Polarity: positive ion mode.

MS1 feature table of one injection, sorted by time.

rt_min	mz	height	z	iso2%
7.84	141.963	4.5e1	-	-
7.85	111.990	2.5e1	-	-
7.86	169.974	2.2e1	-	-
7.88	241.881	1.5e1	-	-
7.88	172.000	1.3e1	-	-
7.88	111.522	1.3e1	-	-
7.89	158.007	3.3e1	-	-
7.90	139.991	1.8e1	-	-
7.91	1222.463	1.4e1	-	-
7.92	603.325	2.6e1	-	-
7.92	513.257	4.8e1	-	-
7.92	623.240	2.0e1	-	-
7.92	169.980	1.8e1	-	-
7.92	312.103	1.3e1	-	-
7.93	505.246	4.8e1	1	-
7.93	112.022	3.6e1	-	-
7.93	273.213	1.6e1	-	-
7.94	568.280	7.7e1	-	-
7.94	283.231	6.1e1	-	-
7.94	602.319	5.4e1	-	-
7.94	682.223	3.5e1	-	-
7.95	257.217	7.7e1	-	-
7.95	551.279	4.6e1	-	-
7.95	679.217	2.6e1	-	-
7.95	529.246	2.3e1	-	-
7.95	605.259	2.0e1	-	-
7.96	547.256	3.7e1	1	-
7.97	680.232	4.1e1	-	-
7.97	284.237	1.3e1	-	-
7.98	112.020	3.7e1	-	-
7.98	636.181	3.0e1	-	-
7.98	110.024	2.5e1	-	-
7.99	186.959	4.3e1	-	-
8.00	485.261	1.9e1	-	-
8.02	141.962	5.3e1	-	-
8.03	113.969	7.3e1	-	-
8.05	602.312	1.7e1	-	-
8.06	111.991	2.4e1	-	-
8.06	154.989	1.9e1	-	-
8.07	113.967	5.7e1	-	-
8.08	128.957	5.8e1	-	-
8.08	186.954	3.7e1	-	-
8.09	130.969	6.4e1	-	-
8.09	301.242	4.9e1	-	-
8.11	169.980	2.1e1	-	-
8.12	149.025	2.5e1	-	-
8.13	110.023	2.3e1	-	-
8.14	141.966	5.3e1	-	-
8.14	186.960	5.9e1	-	-
8.14	158.005	3.7e1	-	-
8.14	111.523	1.3e1	-	-
8.15	139.994	2.3e1	-	-
8.19	112.962	1.7e1	-	-
8.20	115.971	2.4e1	-	-
8.23	111.527	1.4e1	-	-
8.24	111.991	2.5e1	-	-
8.28	128.957	5.5e1	-	-
8.28	100.513	1.9e1	-	-
8.28	193.160	1.6e1	-	-
8.28	258.879	1.3e1	-	-
8.29	228.194	6.0e1	-	-
8.32	228.190	6.2e1	-	-
8.32	154.990	1.7e1	-	-
8.33	139.992	1.9e1	-	-
8.34	111.987	2.2e1	-	-
8.35	111.524	1.3e1	-	-
8.35	102.018	2.0e1	-	-
8.36	241.886	1.4e1	-	-
8.38	158.002	3.4e1	-	-
8.40	241.878	1.6e1	-	-
8.41	130.011	2.0e1	-	-
8.41	171.994	1.5e1	-	-
8.41	128.956	5.8e1	-	-
8.41	186.956	4.8e1	-	-
8.41	141.966	4.5e1	-	-
8.41	547.256	1.9e1	-	-
8.42	154.990	2.7e1	-	-
8.45	128.955	5.2e1	-	-
8.51	241.882	1.4e1	-	-
8.51	223.061	1.4e1	-	-
8.51	102.018	1.4e1	-	-
8.52	265.102	3.7e1	-	-
8.52	113.065	1.8e1	-	-
8.54	145.937	1.9e1	-	-
8.54	184.984	1.6e1	-	-
8.54	169.975	1.6e1	-	-
8.55	139.994	2.0e1	-	-
8.55	100.513	1.9e1	-	-
8.57	130.971	6.9e1	-	-
8.58	241.877	1.4e1	-	-
8.60	141.966	5.0e1	-	-
8.63	154.994	2.3e1	-	-
8.64	102.021	1.3e1	-	-
8.65	265.097	5.1e1	-	-
8.66	115.968	1.8e1	-	-
8.68	171.998	1.7e1	-	-
8.68	159.967	1.5e1	-	-
8.68	130.010	1.4e1	-	-
8.68	114.974	1.3e1	-	-
8.68	143.963	1.4e1	-	-
8.69	186.956	4.7e1	-	-
8.70	100.515	1.9e1	-	-
8.70	139.993	1.8e1	-	-
8.70	111.521	1.4e1	-	-
8.71	114.979	1.3e1	-	-
8.79	158.006	3.1e1	-	-
8.79	102.020	1.3e1	-	-
8.79	139.989	2.2e1	-	-
8.80	111.526	1.4e1	-	-
8.81	169.976	1.6e1	-	-
8.82	112.021	5.0e1	-	-
8.85	130.011	2.1e1	-	-
8.86	115.968	2.3e1	-	-
8.86	111.988	2.2e1	-	-
8.87	186.960	4.6e1	-	-
8.87	111.525	1.5e1	-	-
8.88	130.973	5.2e1	-	-
8.90	536.303	2.3e1	-	-
8.90	115.972	1.8e1	-	-
8.91	117.961	1.3e1	-	-
8.92	128.956	5.0e1	-	-
8.92	333.191	1.6e1	-	-
8.93	102.016	1.3e1	-	-
8.94	111.529	1.8e1	-	-
8.96	100.514	2.1e1	1	-
8.98	158.005	3.2e1	-	-
8.99	130.968	5.3e1	-	-
9.00	184.981	1.8e1	-	-
9.01	143.963	1.4e1	-	-
9.01	182.977	1.7e1	-	-
9.04	115.970	1.8e1	-	-
9.04	112.972	1.3e1	-	-
9.05	113.971	5.3e1	-	-
9.05	139.991	2.4e1	-	-
9.06	234.993	1.7e1	-	-
9.07	491.074	1.8e1	-	-
9.07	426.120	1.8e1	-	-
9.07	184.983	1.6e1	-	-
9.07	147.069	2.3e1	-	-
9.07	106.079	1.8e1	-	-
9.07	149.026	1.6e1	-	-
9.07	119.054	1.5e1	-	-
9.08	826.209	3.0e1	-	-
9.09	487.073	3.3e1	-	-
9.09	129.057	1.4e1	-	-
9.10	246.997	1.7e1	-	-
9.10	265.093	1.3e1	-	-
9.11	268.115	2.4e1	-	-
9.11	827.210	2.3e1	-	-
9.12	281.092	5.5e1	-	-
9.12	141.965	5.1e1	-	-
9.12	110.023	2.8e1	-	-
9.12	425.116	4.9e1	-	-
9.12	488.238	3.9e1	-	-
9.12	826.188	2.4e1	-	-
9.13	281.095	6.2e1	-	-
9.14	321.028	2.4e1	-	-
9.15	791.333	5.4e1	-	-
9.15	489.074	2.7e1	-	-
9.15	111.992	1.7e1	-	-
9.16	141.960	3.4e1	-	-
9.18	288.277	5.0e1	-	-
9.22	289.284	1.6e1	-	-
9.23	159.968	1.6e1	-	-
9.23	141.968	4.5e1	-	-
9.24	113.969	5.8e1	-	-
9.24	158.006	3.5e1	-	-
9.24	110.025	2.0e1	-	-
9.26	111.523	1.8e1	-	-
9.28	156.972	1.3e1	-	-
9.29	141.965	5.2e1	-	-
9.30	130.010	1.6e1	-	-
9.33	169.981	2.0e1	-	-
9.33	115.974	1.9e1	-	-
9.37	186.957	4.3e1	-	-
9.38	139.991	3.2e1	-	-
9.41	110.025	2.9e1	-	-
9.42	241.872	2.2e1	-	-
9.43	154.991	1.7e1	-	-
9.44	159.967	1.7e1	-	-
9.44	171.997	1.5e1	-	-
9.44	113.022	1.5e1	-	-
9.44	102.024	1.4e1	-	-
9.45	111.990	2.3e1	-	-
9.45	288.288	2.4e1	-	-
9.46	130.971	5.8e1	-	-
9.46	143.963	1.5e1	-	-
9.47	112.963	1.3e1	-	-
9.48	141.963	5.4e1	-	-
9.48	316.271	2.7e1	-	-
9.50	169.979	1.3e1	-	-
9.52	128.956	5.0e1	-	-
9.53	186.958	4.5e1	-	-
9.53	316.277	2.7e1	-	-
9.53	100.514	2.1e1	-	-
9.53	171.997	1.6e1	-	-
9.56	130.012	2.0e1	-	-
9.56	241.877	1.6e1	-	-
9.58	158.006	3.1e1	-	-
9.60	169.986	1.7e1	-	-
